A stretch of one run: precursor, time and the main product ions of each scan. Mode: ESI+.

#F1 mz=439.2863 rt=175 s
mz,intensity
70.0298,325
71.0340,54
84.0476,64
86.0643,118
98.0274,60
110.0403,65
116.0422,54
126.0273,99
129.0754,119
130.9747,73
136.0504,109
148.9883,76
168.0830,57
169.1117,58
183.1277,635
197.1072,110
211.1246,304
229.1366,999
230.1412,142
326.1597,59
326.1944,356
327.1991,91

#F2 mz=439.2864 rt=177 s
mz,intensity
70.0300,302
84.0486,38
86.0645,88
110.0417,51
116.0422,98
120.0526,83
129.0752,100
130.9766,30
136.0503,43
183.1287,546
184.1310,103
211.1260,242
212.1296,48
226.1386,48
229.1377,999
230.1415,147
326.1954,112
342.2266,30

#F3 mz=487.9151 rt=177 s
mz,intensity
70.0305,279
84.0134,144
84.0478,321
110.0424,136
115.0575,184
116.0422,999
120.0533,223
129.0754,726
136.0510,321
169.1109,466
171.0520,166
181.0758,216
197.1090,179
217.1144,215
226.1383,317
227.0872,518
229.1372,213
240.1155,169
258.1281,172
263.1223,165
326.1580,244
389.2041,159

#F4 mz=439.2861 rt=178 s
mz,intensity
70.0298,366
84.0480,65
86.0638,105
115.0587,35
116.0421,63
120.0536,52
129.0748,96
130.9756,44
136.0494,51
148.9863,41
183.1283,728
184.1291,120
211.1255,377
212.1284,51
217.1176,46
229.1369,999
230.1418,119
326.1970,86
342.2251,30

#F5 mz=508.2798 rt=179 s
mz,intensity
70.0296,310
86.0643,143
120.0530,226
129.0761,147
136.0499,821
137.0526,113
155.0569,233
183.1277,314
217.1143,467
226.1357,171
229.1373,999
230.1402,245
233.1133,228
244.1505,683
245.1121,197
249.1429,122
252.1174,185
261.1068,210
337.2118,499
338.2197,127
365.2090,316
366.2099,102

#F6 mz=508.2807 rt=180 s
mz,intensity
70.0300,355
86.0632,107
120.0526,177
129.0760,221
136.0499,712
147.0879,147
148.9869,96
155.0581,273
183.1271,262
217.1155,391
226.1382,105
229.1378,999
230.1406,212
233.1119,266
244.1493,620
245.1126,199
249.1422,209
252.1197,185
261.1086,164
337.2137,410
338.2189,173
365.2072,348

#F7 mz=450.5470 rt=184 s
mz,intensity
84.0472,333
86.0288,227
86.0635,160
110.0405,233
112.9627,415
115.0572,255
120.0532,295
127.0566,165
129.0780,245
130.9757,951
143.0592,189
148.9869,995
149.9895,162
155.0569,191
164.9620,155
166.9985,233
168.0534,187
187.0064,880
205.0187,999
207.0249,183
223.0319,373
242.0972,166

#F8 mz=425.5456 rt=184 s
mz,intensity
70.0301,86
98.9442,154
110.0433,165
112.9621,171
116.0429,57
118.9755,69
129.0760,114
130.9750,999
131.9785,91
136.0507,67
148.9875,782
149.9913,72
150.9827,41
167.0009,241
217.1153,55
226.1374,86
240.1099,39
331.9422,66
377.0073,91
389.2092,78
393.9615,63
413.9756,87

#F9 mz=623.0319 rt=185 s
mz,intensity
269.9229,50
287.9348,44
289.9301,76
290.9147,56
291.9252,47
329.9485,51
331.9430,140
351.9506,100
353.9459,50
373.9547,48
393.9634,263
395.9586,43
413.9700,162
415.9660,141
455.9816,214
457.9778,68
475.9891,226
477.9849,381
540.0037,999
541.0067,93
558.0145,338
623.0312,814

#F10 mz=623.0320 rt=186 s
mz,intensity
125.9642,45
269.9228,59
287.9349,52
289.9307,78
290.9146,57
311.9357,48
329.9472,47
331.9434,135
351.9502,100
353.9467,58
393.9633,264
395.9586,48
413.9701,176
415.9657,135
455.9825,203
457.9791,68
475.9885,265
477.9846,422
540.0034,999
541.0062,98
558.0149,330
623.0314,798

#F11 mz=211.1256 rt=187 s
mz,intensity
70.0307,691
72.0104,105
86.0633,300
92.9892,94
98.0293,561
98.9453,92
110.0309,165
114.0631,400
122.9958,197
127.0575,90
134.9975,144
137.0447,67
138.1017,798
148.9870,79
153.0406,169
154.0495,999
155.0546,83
155.1279,74
183.1273,429
194.0980,73
197.1091,70
211.1261,787

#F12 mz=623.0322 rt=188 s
mz,intensity
269.9229,58
287.9351,52
289.9302,87
290.9142,61
291.9258,55
329.9469,44
331.9428,137
351.9504,104
353.9473,49
373.9555,44
393.9631,262
395.9600,44
413.9704,164
415.9652,146
455.9828,214
457.9786,71
475.9892,256
477.9845,401
540.0041,999
541.0057,98
558.0146,336
623.0317,794

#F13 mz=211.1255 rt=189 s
mz,intensity
70.0298,546
72.0091,148
86.0644,240
92.9891,91
98.0296,497
111.9996,146
114.0629,224
122.9958,77
125.0442,78
127.0596,122
130.9755,76
138.1014,999
148.9847,68
153.0406,80
154.0496,967
155.1310,127
166.0998,77
167.1279,78
183.1266,274
194.0978,83
209.1103,70
211.1252,758

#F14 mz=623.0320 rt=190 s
mz,intensity
269.9222,51
287.9344,48
289.9297,80
290.9145,52
291.9257,51
329.9472,47
331.9433,139
351.9505,96
353.9475,55
373.9563,57
393.9626,255
395.9580,47
413.9698,161
415.9663,142
455.9827,218
457.9767,70
475.9897,238
477.9854,408
540.0042,999
541.0061,89
558.0147,334
623.0314,827

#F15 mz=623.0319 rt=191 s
mz,intensity
125.9645,48
269.9227,56
287.9344,55
289.9303,90
290.9149,52
291.9259,45
331.9430,141
351.9507,100
353.9466,48
373.9554,55
393.9631,241
395.9602,43
413.9701,170
415.9656,139
455.9823,205
457.9773,65
475.9891,235
477.9846,410
540.0034,999
541.0053,94
558.0152,330
623.0316,832

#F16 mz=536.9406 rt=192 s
mz,intensity
70.0294,217
84.0478,214
110.0408,101
120.0531,95
129.0761,335
136.0494,176
166.0634,127
169.1107,279
181.0751,96
197.1091,152
209.0748,76
217.1159,164
226.1375,266
240.1161,173
245.1141,108
261.1083,86
263.1238,999
264.1265,187
326.1593,133
371.1707,67
389.1767,229
389.2093,82

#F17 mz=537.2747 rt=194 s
mz,intensity
70.0307,209
84.0483,251
86.0278,98
110.0424,108
115.0574,101
120.0526,217
129.0764,359
130.9771,116
136.0487,227
166.0633,103
169.1108,317
181.0765,117
197.1090,142
217.1147,125
226.1382,264
240.1172,164
245.1115,154
263.1237,999
264.1274,175
326.1604,187
371.1641,109
389.1814,169

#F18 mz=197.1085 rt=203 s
mz,intensity
70.0299,417
72.0465,180
98.0288,499
98.9446,106
100.0445,183
109.0475,65
110.0417,113
111.9979,69
124.0846,538
124.9919,158
125.0900,60
126.0511,83
130.9753,91
132.9321,150
141.1147,91
146.9985,62
150.9437,99
153.0420,156
154.0498,999
155.0040,60
169.1119,268
197.1076,258

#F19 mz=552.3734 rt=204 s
mz,intensity
70.0301,341
86.0269,116
86.0639,255
110.0414,133
120.0536,151
127.0599,241
129.0757,320
130.9741,100
136.0481,134
155.0588,123
171.0570,182
183.1281,476
211.1266,472
226.1378,122
229.1379,999
230.1395,187
231.1079,101
263.1237,175
306.2055,98
324.2171,89
342.2298,95
552.3716,88

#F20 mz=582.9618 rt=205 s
mz,intensity
70.0306,208
84.0476,162
86.0286,111
86.0639,159
110.0424,204
120.0540,250
129.0747,311
136.0498,199
155.0617,114
169.1120,244
171.0533,210
211.0843,126
217.1174,213
226.1009,178
226.1375,302
245.1127,157
254.1389,130
263.1241,999
264.1254,120
266.1453,125
326.1579,109
558.0156,206

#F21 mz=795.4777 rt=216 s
mz,intensity
70.0313,185
86.0273,118
86.0635,254
120.0530,163
127.0633,91
129.0774,114
143.0569,138
155.0589,128
171.0398,999
181.0745,116
183.1262,136
199.0882,244
211.1243,202
227.0861,185
231.1552,154
268.1143,78
393.2397,76
414.1919,106
441.3058,93
643.9989,140
737.9476,76
795.4706,103

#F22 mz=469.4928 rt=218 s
mz,intensity
70.0301,609
84.0129,163
84.0481,707
102.0246,202
110.0426,468
115.0578,161
120.0538,548
129.0759,999
130.9761,421
136.0501,596
148.9872,455
156.0513,186
169.1102,305
217.1196,180
226.1369,410
231.1071,260
254.1350,241
263.1251,764
264.1277,164
266.1473,322
371.2002,234
389.2107,196

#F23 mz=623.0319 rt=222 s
mz,intensity
125.9648,39
269.9220,49
287.9348,48
289.9305,71
290.9155,46
291.9251,41
331.9439,126
351.9501,99
353.9461,47
373.9567,44
393.9629,238
395.9596,42
413.9698,132
415.9659,149
455.9824,205
457.9782,62
475.9894,224
477.9850,365
540.0035,999
541.0059,79
558.0148,311
623.0312,814

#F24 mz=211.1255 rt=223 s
mz,intensity
70.0300,814
72.0090,131
82.0325,47
86.0646,312
92.9894,116
98.0292,659
111.9979,100
114.0624,370
122.9973,47
127.0601,102
130.9753,99
134.9960,58
137.0466,67
138.1017,734
139.1073,81
153.0416,174
154.0501,999
155.1307,148
166.0984,72
183.1287,432
194.0957,123
211.1253,758

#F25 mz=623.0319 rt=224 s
mz,intensity
125.9644,45
269.9229,47
287.9339,47
289.9301,87
290.9143,55
291.9251,43
329.9477,43
331.9434,137
351.9492,98
353.9469,54
373.9549,51
393.9635,253
413.9695,167
415.9652,159
455.9825,213
457.9784,79
475.9891,236
477.9850,395
540.0035,999
541.0054,91
558.0145,330
623.0312,794

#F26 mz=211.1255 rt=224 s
mz,intensity
70.0301,881
72.0094,93
86.0641,352
92.9894,137
98.0298,792
104.9811,90
111.9981,173
114.0618,392
121.0053,68
122.9964,92
127.0593,88
130.9735,77
132.9302,63
138.1023,849
148.9876,74
150.9436,105
153.0423,129
154.0490,999
155.1320,64
166.1005,101
183.1283,354
211.1254,511

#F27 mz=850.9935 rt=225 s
mz,intensity
70.0306,94
86.0642,244
169.1114,539
183.1280,254
211.1263,357
231.1535,644
324.2169,184
338.1232,397
339.1282,88
409.2006,492
410.2066,134
437.1968,999
438.1999,145
441.2997,457
442.3002,151
550.2853,324
551.2916,113
607.3054,173
608.3055,87
630.8372,90
631.3469,109
644.0122,156

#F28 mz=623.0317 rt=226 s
mz,intensity
269.9223,55
287.9356,43
289.9304,77
290.9139,47
291.9260,43
329.9474,41
331.9436,153
351.9500,100
353.9453,53
373.9556,52
393.9633,246
395.9604,45
413.9698,151
415.9664,148
455.9823,211
457.9793,63
475.9893,245
477.9845,386
540.0038,999
541.0059,99
558.0151,328
623.0315,862

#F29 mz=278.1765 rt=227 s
mz,intensity
91.0225,407
105.0399,513
115.0256,152
117.0416,614
129.0427,224
141.0445,96
155.0616,378
178.0561,314
179.0636,369
191.0649,999
192.0708,236
193.0800,147
203.0661,343
204.0733,335
205.0816,534
206.0846,78
217.0827,122
218.0906,672
219.0942,102
233.1154,714
234.1195,95
278.1761,308

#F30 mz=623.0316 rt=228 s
mz,intensity
269.9208,45
289.9301,70
290.9148,46
291.9266,40
329.9487,44
331.9437,112
333.9399,45
351.9505,96
353.9461,56
373.9550,51
393.9627,227
395.9587,39
413.9709,155
415.9654,136
455.9817,198
457.9783,66
475.9888,235
477.9844,378
540.0036,999
541.0074,88
558.0154,318
623.0315,816

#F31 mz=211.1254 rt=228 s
mz,intensity
70.0299,542
72.0099,93
81.0373,58
86.0645,398
91.0234,60
92.9885,131
98.0296,754
110.0292,72
111.9992,58
114.0621,372
122.9950,70
130.9749,117
138.1017,793
153.0411,162
154.0505,999
155.0533,111
155.1303,216
166.0989,113
183.1274,349
194.0985,58
209.1084,58
211.1249,822

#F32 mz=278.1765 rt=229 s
mz,intensity
91.0226,518
105.0401,539
115.0257,155
117.0417,678
129.0431,240
141.0444,100
155.0615,383
178.0564,314
179.0638,369
191.0652,999
192.0709,270
193.0800,164
203.0663,369
204.0733,340
205.0816,554
206.0849,82
217.0828,145
218.0909,657
219.0947,107
233.1154,620
234.1183,93
278.1759,249

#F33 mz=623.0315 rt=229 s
mz,intensity
269.9221,42
287.9342,48
289.9301,73
290.9151,50
291.9268,42
331.9430,126
351.9505,86
353.9465,44
373.9561,45
393.9628,237
395.9588,48
413.9701,149
415.9661,136
455.9822,197
457.9783,58
475.9896,224
477.9852,377
478.9822,42
540.0033,999
541.0056,89
558.0149,337
623.0313,877

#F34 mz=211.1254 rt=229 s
mz,intensity
70.0300,671
72.0104,196
86.0644,174
92.9883,162
98.0299,779
110.0308,131
111.9993,114
114.0621,606
122.9962,134
125.0405,100
126.0999,89
130.9746,197
138.1024,887
148.9899,87
153.0413,176
154.0493,999
155.1314,237
166.1020,128
167.1302,74
183.1277,465
194.0954,118
211.1252,628

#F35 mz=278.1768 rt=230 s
mz,intensity
91.0225,464
105.0402,499
115.0257,125
117.0416,628
129.0431,244
141.0444,85
155.0617,359
178.0561,288
179.0637,322
191.0650,999
192.0713,238
193.0797,144
203.0661,330
204.0733,335
205.0815,510
206.0854,74
217.0827,131
218.0907,653
219.0949,107
233.1153,584
234.1183,73
278.1762,251

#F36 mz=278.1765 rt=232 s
mz,intensity
91.0225,572
105.0399,583
115.0254,156
117.0417,640
118.0455,86
129.0425,225
141.0442,154
155.0617,372
178.0562,323
179.0635,345
191.0653,999
192.0707,247
193.0806,178
203.0663,379
204.0730,315
205.0812,494
217.0829,131
218.0911,632
219.0950,109
233.1154,570
234.1184,103
278.1754,242

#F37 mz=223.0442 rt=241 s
mz,intensity
73.0127,36
132.9881,32
150.9998,49
169.0121,72
189.0015,39
190.9803,679
191.9810,86
192.9782,35
196.9547,63
207.0129,717
208.0141,69
208.9929,999
209.9935,117
210.9902,94
214.9662,41

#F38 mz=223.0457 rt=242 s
mz,intensity
73.0124,48
132.9873,45
150.9995,69
169.0123,90
189.0017,35
190.9807,644
191.9810,85
192.9787,59
194.9753,35
196.9549,47
207.0130,627
208.0138,62
208.9928,999
209.9935,111
210.9909,89
214.9670,41

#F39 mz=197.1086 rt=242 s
mz,intensity
70.0299,446
72.0463,135
92.9905,53
98.0288,527
98.9432,170
100.0452,111
111.9966,82
116.9583,68
124.0842,383
124.9895,60
125.0415,56
126.0511,82
132.9325,115
137.0505,52
141.1127,65
150.9449,70
153.0429,199
154.0498,999
155.0556,60
169.1120,332
180.0793,117
197.1086,265

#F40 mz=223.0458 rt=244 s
mz,intensity
73.0123,51
132.9868,36
150.9996,75
169.0119,82
189.0005,35
190.9805,714
191.9798,78
192.9781,74
196.9555,68
207.0135,596
208.0138,50
208.9929,999
209.9926,112
210.9911,92
214.9675,31

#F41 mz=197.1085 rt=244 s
mz,intensity
70.0298,506
72.0465,175
92.9890,67
98.0294,499
98.9448,92
100.0470,138
111.9972,144
116.9594,84
124.0844,414
124.9909,80
130.9732,114
141.1122,109
148.9859,77
150.9420,71
152.0834,72
153.0428,213
154.0497,999
155.0504,68
169.1092,274
180.0814,86
195.0893,75
197.1084,396

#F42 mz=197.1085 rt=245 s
mz,intensity
70.0302,432
72.0471,118
72.9030,61
92.9888,55
98.0298,713
98.9447,222
100.0449,89
111.9986,55
124.0846,494
124.9893,102
125.0861,48
126.0537,52
130.9760,73
132.9330,76
137.0485,87
141.1128,122
150.9483,46
153.0422,202
154.0494,999
155.0521,50
169.1108,334
197.1087,317

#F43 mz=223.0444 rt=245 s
mz,intensity
73.0119,58
98.9446,46
130.9756,44
148.9864,45
149.0197,43
151.0009,93
169.0126,152
180.9599,48
189.0019,47
190.9810,705
191.9816,99
192.9787,58
195.0813,46
196.9581,92
207.0137,776
208.0140,78
208.9930,999
209.9943,113
210.1048,41
210.9892,102
212.9874,41
214.9683,87

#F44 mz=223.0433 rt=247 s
mz,intensity
73.0126,56
98.9436,35
130.9744,95
132.9847,36
148.9860,51
151.0015,37
169.0126,68
189.0030,38
190.9808,558
191.9814,72
192.9774,34
196.9588,47
197.9537,37
198.9723,38
207.0136,466
208.0138,71
208.9937,999
209.9930,68
210.1101,49
210.9898,95
214.9699,41

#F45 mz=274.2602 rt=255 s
mz,intensity
70.0307,39
88.0434,168
102.0612,63
105.0408,46
106.0548,127
110.0413,27
130.9756,36
132.9378,24
155.0614,32
178.0532,26
191.0672,59
204.0786,41
212.2183,40
230.2305,51
233.1192,25
235.1525,37
256.2492,159
257.2528,29
274.2591,999

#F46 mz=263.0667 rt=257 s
mz,intensity
98.9422,17
130.0038,21
130.9762,40
132.0177,148
133.0194,13
148.9865,18
180.0604,56
190.0439,84
205.0544,17
206.0650,124
207.0721,48
208.0556,80
217.0574,50
218.0657,45
219.0739,237
220.0757,37
234.0613,126
235.0695,344
236.0693,45
245.0552,21
246.0643,20
263.0666,999

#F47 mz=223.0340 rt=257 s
mz,intensity
71.9171,91
98.9448,117
105.0392,88
112.9612,80
130.9754,415
136.9819,92
148.9988,390
151.0016,137
162.9468,74
167.0011,94
169.0098,91
190.9799,496
207.0125,615
208.9930,999
209.9924,116

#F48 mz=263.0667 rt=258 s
mz,intensity
104.0203,14
130.9738,39
132.0177,132
148.9881,37
158.0236,21
165.0481,15
180.0605,34
190.0450,58
205.0558,14
206.0649,150
207.0709,54
208.0576,95
216.0468,12
217.0574,82
218.0641,28
219.0728,223
220.0718,21
234.0615,128
235.0697,379
236.0696,37
246.0618,22
263.0663,999

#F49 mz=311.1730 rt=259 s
mz,intensity
111.0137,90
125.0338,30
130.9739,68
135.0175,34
148.9875,41
153.0300,232
163.0148,32
163.0886,58
181.1017,116
191.0851,151
193.0672,63
209.0984,999
210.1030,83
219.0832,71
237.0955,199

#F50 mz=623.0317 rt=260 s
mz,intensity
125.9641,42
269.9228,52
289.9299,82
290.9161,49
291.9266,42
311.9364,45
329.9487,42
331.9433,144
351.9496,96
353.9454,43
373.9550,46
393.9630,245
413.9693,148
415.9656,141
455.9823,218
457.9779,69
475.9895,265
477.9842,380
540.0035,999
541.0042,83
558.0146,346
623.0308,871

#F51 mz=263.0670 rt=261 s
mz,intensity
98.9432,28
104.0194,18
130.9754,71
132.0177,205
148.9898,18
167.0002,21
180.0621,45
190.0454,50
206.0655,133
207.0715,52
208.0569,71
208.9929,29
217.0574,34
218.0654,40
219.0734,235
220.0772,33
225.0245,65
227.0065,30
234.0618,112
235.0699,389
236.0726,64
263.0659,999

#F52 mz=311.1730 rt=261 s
mz,intensity
107.0197,54
111.0145,192
112.9639,54
125.0330,58
130.9755,56
135.0180,46
148.9885,141
153.0299,271
163.0179,58
163.0923,48
181.0280,41
181.0996,153
191.0859,223
209.0988,999
210.1009,55
237.0944,117
261.1332,62

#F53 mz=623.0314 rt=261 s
mz,intensity
269.9232,54
287.9345,48
289.9302,74
290.9148,51
311.9358,45
331.9439,133
333.9399,44
351.9505,106
353.9456,45
373.9562,46
393.9633,239
395.9586,44
413.9708,163
415.9654,138
455.9822,219
457.9767,69
475.9892,226
477.9844,396
540.0034,999
541.0064,96
558.0148,327
623.0310,778

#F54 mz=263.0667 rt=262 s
mz,intensity
98.9450,61
112.9608,47
130.9751,123
132.0170,127
148.9875,80
165.0461,38
166.9984,47
180.0602,35
190.0441,43
206.0644,117
207.0136,63
207.0751,62
208.0594,49
208.9921,33
217.0580,42
219.0738,322
220.0758,62
225.0246,63
234.0627,159
235.0688,366
236.0711,46
263.0662,999

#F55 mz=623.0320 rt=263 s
mz,intensity
125.9641,47
269.9231,54
287.9353,52
289.9304,75
290.9141,51
291.9263,44
331.9442,128
333.9390,47
351.9500,90
353.9467,43
393.9634,239
395.9593,44
413.9704,140
415.9657,132
455.9826,212
457.9780,78
475.9890,237
477.9846,372
540.0041,999
541.0040,99
558.0140,334
623.0314,834

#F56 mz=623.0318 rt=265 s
mz,intensity
125.9641,51
269.9222,55
287.9340,49
289.9300,86
290.9146,59
329.9466,53
331.9436,136
351.9506,117
353.9449,53
373.9554,48
393.9628,263
395.9588,57
413.9690,160
415.9660,148
455.9819,228
457.9780,63
475.9890,242
477.9851,391
540.0037,999
541.0048,96
558.0148,338
623.0312,797

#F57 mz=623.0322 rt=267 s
mz,intensity
269.9229,46
287.9338,41
289.9296,73
290.9148,43
291.9244,48
329.9466,47
331.9427,122
351.9509,89
353.9464,41
391.9667,39
393.9633,220
413.9699,155
415.9663,142
455.9821,206
457.9789,65
475.9897,211
477.9853,365
478.9804,38
540.0038,999
541.0051,93
558.0145,308
623.0312,876

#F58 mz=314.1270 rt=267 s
mz,intensity
184.0906,57
212.0886,113
268.0822,999
269.0853,127
286.0951,49

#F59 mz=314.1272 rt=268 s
mz,intensity
184.0913,48
212.0883,144
268.0823,999
269.0852,164
286.0925,55

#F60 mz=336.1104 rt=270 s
mz,intensity
98.9443,58
130.9756,142
148.9894,53
151.0227,47
187.0069,47
223.0287,52
246.9772,44
308.0755,92
336.1103,999

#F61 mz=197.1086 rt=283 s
mz,intensity
70.0301,469
72.0466,289
98.0288,547
98.9442,103
100.0445,152
109.0483,67
111.9983,65
124.0845,387
124.9896,76
125.0436,78
126.0498,61
137.0463,72
141.1127,104
149.0837,47
153.0405,103
154.0491,999
155.0529,68
169.1107,249
180.0800,46
195.0904,64
197.1078,243

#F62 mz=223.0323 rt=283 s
mz,intensity
73.0125,58
91.0250,67
98.9469,54
130.9747,46
136.9836,43
148.9690,45
148.9863,46
149.0194,41
150.9510,63
151.0007,89
167.0006,41
169.0128,95
190.9806,680
191.9815,51
192.9789,49
196.9531,58
198.9389,36
207.0129,659
208.0157,86
208.9926,999
209.9942,105
210.9903,99

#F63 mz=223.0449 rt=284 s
mz,intensity
73.0116,72
150.9991,140
169.0126,122
178.9434,35
180.9607,37
190.9807,802
191.9807,72
192.9781,58
194.9766,32
196.9556,66
198.9719,35
207.0129,654
208.0145,58
208.9926,999
209.9939,113
210.9903,81
214.9647,40

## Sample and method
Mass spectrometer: impact HD
Study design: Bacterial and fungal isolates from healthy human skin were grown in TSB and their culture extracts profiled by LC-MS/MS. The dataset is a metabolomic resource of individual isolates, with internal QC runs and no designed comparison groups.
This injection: run type: pooled QC
Data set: Human Skin Microbiome Isolates
Repository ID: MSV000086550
